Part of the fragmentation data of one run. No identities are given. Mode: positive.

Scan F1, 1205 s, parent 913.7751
m/z:199.173, int:5.9
m/z:199.202, int:74.3
m/z:200.204, int:10.8
m/z:216.956, int:7.7
m/z:223.198, int:3.8
m/z:227.237, int:29.8
m/z:228.243, int:4.1
m/z:232.071, int:3.8
m/z:255.273, int:26.8
m/z:256.276, int:6.0
m/z:259.180, int:4.0
m/z:281.291, int:6.4
m/z:283.308, int:100.0
m/z:284.314, int:36.5
m/z:299.302, int:4.0
m/z:311.345, int:4.3
m/z:312.347, int:4.9
m/z:323.346, int:5.3
m/z:352.960, int:4.4
m/z:355.130, int:4.4
m/z:431.346, int:17.7
m/z:505.024, int:4.8
m/z:554.095, int:5.0
m/z:909.509, int:4.8
m/z:909.913, int:7.7
m/z:910.756, int:5.9
m/z:910.916, int:3.9
m/z:911.758, int:14.4

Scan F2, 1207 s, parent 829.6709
m/z:226.989, int:18.1
m/z:227.238, int:88.1
m/z:228.242, int:77.1
m/z:255.273, int:100.0
m/z:256.278, int:65.7
m/z:257.276, int:15.5
m/z:431.344, int:28.8

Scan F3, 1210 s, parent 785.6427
m/z:165.019, int:20.0
m/z:216.957, int:21.5
m/z:226.989, int:50.7
m/z:227.235, int:35.5
m/z:228.243, int:35.2
m/z:251.076, int:35.7
m/z:255.275, int:100.0
m/z:256.280, int:38.0
m/z:783.750, int:15.4

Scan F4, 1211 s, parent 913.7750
m/z:131.035, int:9.2
m/z:158.993, int:18.6
m/z:165.024, int:10.9
m/z:167.090, int:9.3
m/z:216.964, int:16.4
m/z:218.953, int:16.8
m/z:226.989, int:76.7
m/z:228.239, int:10.1
m/z:255.274, int:43.6
m/z:256.027, int:8.2
m/z:256.271, int:11.3
m/z:283.308, int:100.0
m/z:284.313, int:85.0
m/z:285.313, int:26.6
m/z:311.063, int:9.2
m/z:311.354, int:24.5
m/z:312.346, int:11.1
m/z:336.974, int:8.2
m/z:355.131, int:15.8
m/z:376.891, int:8.2
m/z:420.956, int:17.5
m/z:437.297, int:11.7
m/z:526.245, int:8.3
m/z:870.088, int:8.3
m/z:909.882, int:12.7
m/z:910.782, int:12.2
m/z:910.886, int:13.4
m/z:911.102, int:8.9

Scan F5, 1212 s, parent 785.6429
m/z:216.960, int:26.7
m/z:226.986, int:52.8
m/z:227.237, int:74.9
m/z:228.239, int:49.7
m/z:251.077, int:41.4
m/z:255.273, int:100.0
m/z:256.276, int:85.2
m/z:783.607, int:26.1

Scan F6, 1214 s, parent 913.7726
m/z:134.110, int:12.8
m/z:158.989, int:33.0
m/z:171.167, int:61.4
m/z:189.076, int:13.1
m/z:190.993, int:12.4
m/z:201.002, int:12.5
m/z:216.144, int:14.9
m/z:216.960, int:27.8
m/z:226.993, int:100.0
m/z:227.999, int:15.2
m/z:232.939, int:17.0
m/z:251.079, int:13.4
m/z:255.273, int:36.3
m/z:256.273, int:38.3
m/z:283.311, int:54.0
m/z:284.311, int:53.1
m/z:297.088, int:12.8
m/z:311.346, int:76.3
m/z:312.347, int:37.9
m/z:336.978, int:21.8
m/z:362.987, int:21.1
m/z:377.314, int:23.1
m/z:430.981, int:20.8
m/z:436.924, int:14.9
m/z:447.982, int:14.8
m/z:575.081, int:14.6
m/z:769.618, int:13.2
m/z:911.735, int:13.5

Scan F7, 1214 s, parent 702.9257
m/z:158.991, int:20.0
m/z:218.963, int:2.5
m/z:226.988, int:100.0
m/z:294.987, int:6.5
m/z:362.984, int:14.8
m/z:430.984, int:4.3
m/z:431.344, int:2.7
m/z:700.080, int:2.8
m/z:700.520, int:2.9

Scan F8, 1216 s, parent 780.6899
m/z:200.987, int:2.1
m/z:226.989, int:5.7
m/z:227.239, int:100.0
m/z:228.241, int:14.2
m/z:255.274, int:94.8
m/z:256.276, int:18.0
m/z:283.314, int:4.1
m/z:377.299, int:2.3

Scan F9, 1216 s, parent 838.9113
m/z:158.990, int:10.0
m/z:216.957, int:6.0
m/z:226.988, int:100.0
m/z:227.993, int:2.1
m/z:294.988, int:5.5
m/z:362.987, int:38.8
m/z:377.314, int:3.0
m/z:430.986, int:29.0
m/z:479.342, int:2.0
m/z:498.984, int:9.8
m/z:566.990, int:2.1
m/z:634.982, int:2.4

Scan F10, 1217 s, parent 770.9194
m/z:158.991, int:22.5
m/z:226.989, int:100.0
m/z:294.987, int:3.8
m/z:362.988, int:28.9
m/z:430.982, int:11.9

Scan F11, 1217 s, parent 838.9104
m/z:115.094, int:2.6
m/z:158.991, int:9.1
m/z:216.970, int:2.5
m/z:226.989, int:100.0
m/z:227.997, int:3.7
m/z:291.264, int:2.3
m/z:294.959, int:2.4
m/z:294.989, int:9.1
m/z:337.160, int:2.1
m/z:343.096, int:2.0
m/z:362.987, int:42.8
m/z:377.302, int:2.9
m/z:430.986, int:35.7
m/z:432.986, int:3.5
m/z:483.310, int:2.0
m/z:498.980, int:6.9
m/z:559.604, int:2.3
m/z:566.981, int:3.8
m/z:587.651, int:2.0
m/z:738.630, int:2.2
m/z:836.224, int:2.5
m/z:836.719, int:2.9

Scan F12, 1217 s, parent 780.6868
m/z:158.990, int:3.7
m/z:199.201, int:5.3
m/z:226.989, int:3.6
m/z:227.238, int:100.0
m/z:228.243, int:17.4
m/z:229.240, int:3.5
m/z:234.931, int:2.2
m/z:255.274, int:94.8
m/z:256.280, int:15.2
m/z:271.267, int:2.3
m/z:283.310, int:7.7
m/z:362.989, int:3.4

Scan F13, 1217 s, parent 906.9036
m/z:158.990, int:11.3
m/z:216.962, int:3.6
m/z:218.959, int:3.6
m/z:226.989, int:99.4
m/z:251.073, int:3.6
m/z:255.272, int:19.8
m/z:283.309, int:100.0
m/z:284.316, int:21.9
m/z:294.988, int:6.3
m/z:299.102, int:4.2
m/z:311.346, int:28.6
m/z:311.978, int:3.9
m/z:312.349, int:4.8
m/z:355.127, int:4.0
m/z:356.130, int:3.5
m/z:359.084, int:3.3
m/z:362.987, int:37.7
m/z:373.138, int:2.8
m/z:377.306, int:2.8
m/z:420.961, int:4.2
m/z:430.988, int:25.8
m/z:498.987, int:17.2
m/z:513.313, int:3.6
m/z:566.990, int:9.4
m/z:634.969, int:5.4
m/z:903.790, int:2.9
m/z:903.854, int:3.2
m/z:904.795, int:5.2

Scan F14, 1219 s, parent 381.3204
m/z:126.114, int:18.4
m/z:157.159, int:7.9
m/z:166.116, int:8.8
m/z:168.121, int:8.4
m/z:178.115, int:5.6
m/z:178.153, int:8.8
m/z:180.132, int:9.3
m/z:182.147, int:7.1
m/z:206.155, int:11.4
m/z:223.133, int:6.1
m/z:224.129, int:5.4
m/z:225.196, int:5.9
m/z:226.198, int:6.4
m/z:234.150, int:44.3
m/z:235.156, int:5.8
m/z:236.162, int:7.8
m/z:253.166, int:4.9
m/z:263.184, int:12.8
m/z:263.214, int:5.4
m/z:265.194, int:6.1
m/z:279.215, int:35.2
m/z:280.210, int:4.8
m/z:291.220, int:96.7
m/z:292.221, int:24.8
m/z:293.231, int:8.0
m/z:336.284, int:100.0
m/z:337.290, int:15.6
m/z:338.284, int:5.1

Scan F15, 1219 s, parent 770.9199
m/z:158.992, int:9.4
m/z:195.129, int:2.2
m/z:226.989, int:100.0
m/z:227.991, int:3.7
m/z:294.987, int:6.4
m/z:298.307, int:2.0
m/z:362.987, int:18.9
m/z:430.983, int:12.4

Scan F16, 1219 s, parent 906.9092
m/z:175.157, int:2.6
m/z:216.960, int:3.3
m/z:226.990, int:67.7
m/z:255.272, int:22.6
m/z:256.275, int:5.3
m/z:283.226, int:3.2
m/z:283.309, int:100.0
m/z:284.317, int:7.8
m/z:294.990, int:8.3
m/z:311.346, int:19.8
m/z:312.348, int:2.5
m/z:319.085, int:2.4
m/z:354.955, int:2.9
m/z:355.128, int:4.3
m/z:356.140, int:3.2
m/z:362.987, int:24.5
m/z:363.989, int:2.8
m/z:377.307, int:2.6
m/z:405.006, int:2.1
m/z:430.985, int:21.2
m/z:439.321, int:2.2
m/z:445.053, int:3.5
m/z:498.986, int:4.9
m/z:566.982, int:8.1
m/z:690.552, int:2.2
m/z:770.968, int:2.3
m/z:903.776, int:8.3
m/z:904.801, int:2.7

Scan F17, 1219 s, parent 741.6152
m/z:128.976, int:21.9
m/z:175.164, int:19.0
m/z:200.984, int:38.6
m/z:216.958, int:87.4
m/z:218.956, int:23.2
m/z:220.024, int:16.9
m/z:226.985, int:100.0
m/z:227.241, int:32.9
m/z:251.075, int:26.7
m/z:255.272, int:59.1
m/z:256.270, int:19.9
m/z:293.223, int:15.7
m/z:327.958, int:16.7
m/z:331.235, int:43.2
m/z:332.235, int:41.1
m/z:336.987, int:50.3
m/z:356.123, int:17.2
m/z:400.146, int:18.7
m/z:469.457, int:20.7
m/z:598.966, int:15.7
m/z:670.567, int:16.0
m/z:679.233, int:18.0
m/z:711.591, int:16.9
m/z:721.589, int:22.0
m/z:723.536, int:16.9
m/z:738.693, int:26.4
m/z:739.605, int:16.7
m/z:739.754, int:24.0

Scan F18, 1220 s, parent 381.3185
m/z:108.013, int:4.6
m/z:112.095, int:20.5
m/z:126.110, int:18.3
m/z:157.157, int:10.5
m/z:178.113, int:12.7
m/z:180.132, int:17.6
m/z:182.143, int:8.1
m/z:206.156, int:7.4
m/z:207.158, int:6.3
m/z:208.171, int:4.5
m/z:224.169, int:3.8
m/z:225.195, int:14.9
m/z:234.147, int:54.4
m/z:235.158, int:7.4
m/z:235.178, int:8.6
m/z:236.165, int:13.0
m/z:263.182, int:7.5
m/z:263.219, int:6.6
m/z:265.205, int:4.2
m/z:279.213, int:18.7
m/z:291.216, int:87.8
m/z:292.217, int:29.4
m/z:293.220, int:6.5
m/z:306.267, int:4.7
m/z:318.267, int:6.0
m/z:322.259, int:6.3
m/z:336.281, int:100.0
m/z:337.286, int:21.0

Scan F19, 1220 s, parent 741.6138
m/z:131.028, int:18.6
m/z:158.988, int:25.0
m/z:200.780, int:16.0
m/z:200.984, int:76.9
m/z:216.958, int:60.6
m/z:226.957, int:15.4
m/z:226.990, int:67.6
m/z:227.237, int:100.0
m/z:228.237, int:28.2
m/z:255.270, int:55.3
m/z:256.274, int:31.9
m/z:257.284, int:31.1
m/z:295.200, int:17.6
m/z:311.348, int:19.2
m/z:331.236, int:88.5
m/z:333.253, int:15.5
m/z:336.984, int:55.8
m/z:342.917, int:21.0
m/z:352.955, int:21.0
m/z:400.898, int:22.1
m/z:471.423, int:15.7
m/z:535.111, int:19.6
m/z:609.180, int:16.8
m/z:667.983, int:16.0
m/z:738.612, int:18.6
m/z:739.107, int:30.9

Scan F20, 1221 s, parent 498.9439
m/z:97.078, int:5.8
m/z:158.989, int:100.0
m/z:159.992, int:4.9
m/z:180.970, int:5.7
m/z:217.048, int:6.2
m/z:222.151, int:6.4
m/z:226.986, int:97.1
m/z:227.238, int:18.7
m/z:227.994, int:5.5
m/z:228.241, int:18.9
m/z:229.088, int:5.3
m/z:229.240, int:7.1
m/z:230.210, int:6.4
m/z:251.126, int:4.8
m/z:255.179, int:6.7
m/z:270.278, int:7.0
m/z:297.178, int:5.2
m/z:297.218, int:5.0
m/z:301.332, int:5.5
m/z:319.184, int:46.8
m/z:360.214, int:4.7
m/z:410.913, int:5.2
m/z:431.337, int:10.7
m/z:440.417, int:5.8
m/z:443.370, int:23.0
m/z:451.344, int:5.1
m/z:496.334, int:5.4
m/z:497.426, int:28.9

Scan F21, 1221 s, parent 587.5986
m/z:158.989, int:10.6
m/z:189.200, int:9.6
m/z:200.979, int:10.1
m/z:207.054, int:9.3
m/z:210.187, int:11.2
m/z:216.131, int:8.8
m/z:216.956, int:16.9
m/z:226.994, int:27.9
m/z:227.234, int:12.7
m/z:250.991, int:10.5
m/z:251.073, int:33.9
m/z:253.095, int:11.5
m/z:258.084, int:9.8
m/z:301.024, int:12.7
m/z:317.258, int:9.3
m/z:319.157, int:9.5
m/z:319.183, int:9.3
m/z:320.358, int:13.8
m/z:337.148, int:14.2
m/z:385.150, int:10.1
m/z:393.088, int:9.6
m/z:451.333, int:13.6
m/z:525.312, int:9.0
m/z:527.473, int:12.1
m/z:584.465, int:8.7
m/z:584.557, int:11.0
m/z:584.837, int:9.4
m/z:585.492, int:100.0

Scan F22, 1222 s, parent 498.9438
m/z:125.034, int:9.2
m/z:137.070, int:7.1
m/z:158.983, int:100.0
m/z:180.979, int:6.8
m/z:218.942, int:6.8
m/z:223.245, int:9.6
m/z:226.977, int:82.4
m/z:227.222, int:13.2
m/z:228.225, int:17.1
m/z:248.037, int:5.9
m/z:284.716, int:9.6
m/z:295.216, int:7.1
m/z:298.300, int:5.7
m/z:302.138, int:7.7
m/z:305.133, int:7.0
m/z:319.176, int:68.1
m/z:320.176, int:6.3
m/z:325.234, int:6.5
m/z:329.283, int:6.7
m/z:332.958, int:7.8
m/z:362.968, int:7.1
m/z:433.305, int:6.5
m/z:434.308, int:6.7
m/z:435.139, int:6.9
m/z:443.349, int:10.3
m/z:451.317, int:17.4
m/z:496.325, int:6.3
m/z:497.395, int:28.6

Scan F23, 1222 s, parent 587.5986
m/z:97.108, int:9.8
m/z:99.058, int:9.6
m/z:121.074, int:11.6
m/z:151.087, int:12.3
m/z:177.033, int:10.0
m/z:186.105, int:9.5
m/z:200.983, int:14.0
m/z:226.979, int:22.1
m/z:230.950, int:10.9
m/z:247.945, int:9.6
m/z:257.007, int:10.0
m/z:263.187, int:13.0
m/z:319.183, int:24.8
m/z:332.993, int:10.5
m/z:336.971, int:11.2
m/z:349.194, int:13.5
m/z:363.205, int:10.0
m/z:363.258, int:10.2
m/z:367.403, int:9.8
m/z:377.103, int:8.9
m/z:388.232, int:9.4
m/z:410.321, int:10.2
m/z:413.202, int:9.3
m/z:415.060, int:9.1
m/z:515.293, int:12.5
m/z:529.465, int:10.5
m/z:558.079, int:10.8
m/z:585.469, int:100.0

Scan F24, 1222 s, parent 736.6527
m/z:140.091, int:2.1
m/z:173.082, int:2.2
m/z:183.194, int:2.3
m/z:200.975, int:2.6
m/z:216.949, int:2.5
m/z:226.979, int:2.8
m/z:227.226, int:97.1
m/z:228.228, int:6.5
m/z:255.262, int:100.0
m/z:256.266, int:15.5
m/z:257.270, int:3.9
m/z:284.944, int:2.7
m/z:352.939, int:2.8
m/z:692.572, int:2.1

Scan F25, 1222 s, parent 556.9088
m/z:124.064, int:6.4
m/z:158.983, int:66.6
m/z:159.135, int:8.4
m/z:163.166, int:8.4
m/z:204.087, int:6.2
m/z:216.947, int:43.4
m/z:217.105, int:7.9
m/z:218.941, int:10.5
m/z:226.978, int:100.0
m/z:231.084, int:8.6
m/z:255.263, int:6.6
m/z:267.043, int:7.4
m/z:271.114, int:7.5
m/z:275.149, int:12.8
m/z:285.038, int:9.5
m/z:285.137, int:6.2
m/z:299.095, int:11.3
m/z:318.191, int:9.3
m/z:319.169, int:6.3
m/z:331.272, int:6.6
m/z:351.123, int:7.6
m/z:353.223, int:6.6
m/z:359.262, int:6.3
m/z:365.180, int:6.3
m/z:486.304, int:6.3
m/z:539.393, int:8.4
m/z:553.926, int:10.0
m/z:555.107, int:8.4

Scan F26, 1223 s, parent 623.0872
m/z:126.008, int:9.0
m/z:158.981, int:13.1
m/z:216.946, int:13.7
m/z:226.978, int:26.3
m/z:227.232, int:12.3
m/z:283.296, int:16.8
m/z:285.146, int:7.2
m/z:289.979, int:10.6
m/z:331.989, int:12.7
m/z:334.978, int:7.2
m/z:377.275, int:6.3
m/z:394.020, int:17.5
m/z:396.006, int:6.3
m/z:412.027, int:7.5
m/z:414.027, int:11.3
m/z:415.995, int:6.5
m/z:416.026, int:14.6
m/z:456.041, int:21.0
m/z:458.036, int:17.8
m/z:476.050, int:20.6
m/z:478.051, int:39.7
m/z:479.033, int:6.7
m/z:494.059, int:6.6
m/z:540.068, int:100.0
m/z:541.076, int:16.4
m/z:558.079, int:26.0
m/z:559.089, int:6.8
m/z:602.096, int:7.2

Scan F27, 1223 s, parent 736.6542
m/z:131.019, int:2.0
m/z:158.976, int:3.6
m/z:200.968, int:2.1
m/z:216.941, int:3.5
m/z:218.939, int:3.0
m/z:226.972, int:4.3
m/z:227.220, int:82.1
m/z:228.223, int:14.2
m/z:255.254, int:100.0
m/z:256.260, int:15.7
m/z:467.201, int:2.3
m/z:733.553, int:3.1
m/z:736.656, int:5.4

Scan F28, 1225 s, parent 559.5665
m/z:131.019, int:11.9
m/z:137.991, int:3.7
m/z:147.003, int:3.7
m/z:158.980, int:4.5
m/z:159.128, int:3.6
m/z:175.051, int:4.4
m/z:187.058, int:3.4
m/z:197.099, int:3.2
m/z:216.945, int:14.0
m/z:219.123, int:3.4
m/z:226.983, int:6.1
m/z:249.134, int:4.1
m/z:251.054, int:4.1
m/z:255.036, int:4.4
m/z:285.135, int:3.8
m/z:287.964, int:3.6
m/z:291.141, int:3.5
m/z:297.008, int:4.0
m/z:299.085, int:3.2
m/z:315.010, int:3.2
m/z:339.138, int:3.4
m/z:344.074, int:3.3
m/z:357.189, int:3.4
m/z:497.259, int:3.3
m/z:517.325, int:3.3
m/z:557.423, int:20.2
m/z:557.542, int:3.5
m/z:559.567, int:100.0

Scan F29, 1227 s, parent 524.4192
m/z:95.093, int:5.0
m/z:104.114, int:20.2
m/z:121.114, int:4.5
m/z:123.122, int:4.3
m/z:140.077, int:3.9
m/z:175.040, int:4.2
m/z:179.096, int:3.9
m/z:184.089, int:100.0
m/z:185.093, int:8.6
m/z:223.895, int:4.3
m/z:230.994, int:4.8
m/z:285.027, int:4.6
m/z:341.057, int:3.7
m/z:341.333, int:11.5
m/z:359.160, int:4.1
m/z:369.305, int:3.7
m/z:381.076, int:3.7
m/z:399.829, int:4.1
m/z:431.044, int:3.7
m/z:449.146, int:4.5
m/z:457.864, int:4.0
m/z:462.306, int:6.7
m/z:472.756, int:4.0
m/z:492.389, int:4.8
m/z:505.380, int:4.0
m/z:506.406, int:9.3
m/z:520.361, int:4.1
m/z:524.415, int:15.5

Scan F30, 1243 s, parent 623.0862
m/z:269.960, int:3.5
m/z:287.970, int:3.6
m/z:289.969, int:7.4
m/z:290.952, int:3.7
m/z:291.965, int:4.5
m/z:309.978, int:4.2
m/z:331.981, int:11.2
m/z:351.990, int:8.5
m/z:373.996, int:4.5
m/z:392.006, int:4.2
m/z:394.004, int:18.9
m/z:414.011, int:14.9
m/z:416.010, int:11.1
m/z:456.026, int:17.2
m/z:458.025, int:5.6
m/z:476.034, int:18.0
m/z:478.031, int:31.8
m/z:479.027, int:3.8
m/z:540.053, int:87.2
m/z:541.053, int:8.9
m/z:558.064, int:24.9
m/z:623.086, int:100.0

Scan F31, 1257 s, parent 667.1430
m/z:183.195, int:3.3
m/z:227.138, int:2.8
m/z:327.993, int:2.3
m/z:355.867, int:3.4
m/z:372.054, int:2.3
m/z:394.004, int:2.5
m/z:417.028, int:2.8
m/z:417.410, int:2.4
m/z:436.029, int:3.2
m/z:457.024, int:2.5
m/z:473.057, int:3.0
m/z:478.035, int:5.5
m/z:484.031, int:3.8
m/z:499.902, int:2.6
m/z:507.956, int:2.5
m/z:518.036, int:2.9
m/z:523.373, int:2.5
m/z:537.085, int:2.3
m/z:540.056, int:12.2
m/z:542.753, int:2.9
m/z:595.417, int:2.6
m/z:602.060, int:3.7
m/z:607.091, int:3.1
m/z:622.084, int:100.0
m/z:623.089, int:13.5
m/z:624.065, int:2.8

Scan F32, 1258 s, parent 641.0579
m/z:107.058, int:30.3
m/z:119.093, int:24.5
m/z:133.120, int:41.5
m/z:145.110, int:22.4
m/z:281.962, int:21.2
m/z:290.045, int:22.1
m/z:299.021, int:31.8
m/z:303.930, int:23.0
m/z:309.159, int:21.5
m/z:314.953, int:30.0
m/z:365.870, int:25.8
m/z:366.162, int:25.1
m/z:380.854, int:22.7
m/z:388.889, int:22.7
m/z:394.055, int:23.3
m/z:405.990, int:22.4
m/z:407.019, int:29.1
m/z:409.054, int:21.8
m/z:412.097, int:36.4
m/z:456.034, int:23.9
m/z:456.831, int:21.8
m/z:476.046, int:30.9
m/z:516.163, int:30.0
m/z:534.811, int:26.0
m/z:540.038, int:44.6
m/z:602.095, int:100.0
m/z:603.084, int:23.9
m/z:622.077, int:28.8

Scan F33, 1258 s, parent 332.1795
m/z:105.045, int:33.3
m/z:106.043, int:3.1
m/z:149.074, int:100.0
m/z:150.075, int:11.3
m/z:151.082, int:4.2
m/z:161.157, int:3.4
m/z:176.040, int:3.6
m/z:189.113, int:4.2
m/z:193.014, int:3.2
m/z:215.012, int:3.4
m/z:225.049, int:3.3
m/z:254.960, int:3.2
m/z:257.906, int:3.7
m/z:275.896, int:3.1
m/z:276.877, int:4.3
m/z:296.889, int:3.3
m/z:312.979, int:3.8
m/z:313.226, int:4.0

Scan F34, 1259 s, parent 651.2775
m/z:97.074, int:7.2
m/z:124.100, int:7.1
m/z:151.085, int:4.4
m/z:159.131, int:5.0
m/z:167.018, int:4.6
m/z:202.918, int:6.1
m/z:260.172, int:5.3
m/z:303.868, int:5.7
m/z:337.132, int:100.0
m/z:338.140, int:16.3
m/z:339.140, int:5.0
m/z:375.246, int:6.0
m/z:452.794, int:4.3
m/z:481.787, int:4.5
m/z:492.997, int:4.9
m/z:500.948, int:5.5
m/z:527.798, int:4.7
m/z:529.084, int:4.9
m/z:530.813, int:4.3
m/z:541.888, int:5.7
m/z:564.791, int:6.3
m/z:569.208, int:4.6
m/z:571.847, int:4.7
m/z:572.895, int:4.5
m/z:602.083, int:8.9
m/z:617.154, int:5.5
m/z:622.077, int:22.2
m/z:623.058, int:4.8

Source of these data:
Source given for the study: Colostethus panamansis
Instrument: maXis
Setting: ventral skin
Medium: R2A broth
Extract: ethyl acetate
Project: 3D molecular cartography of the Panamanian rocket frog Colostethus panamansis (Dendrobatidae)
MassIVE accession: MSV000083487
